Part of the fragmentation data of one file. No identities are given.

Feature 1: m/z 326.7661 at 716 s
- top: 326.766
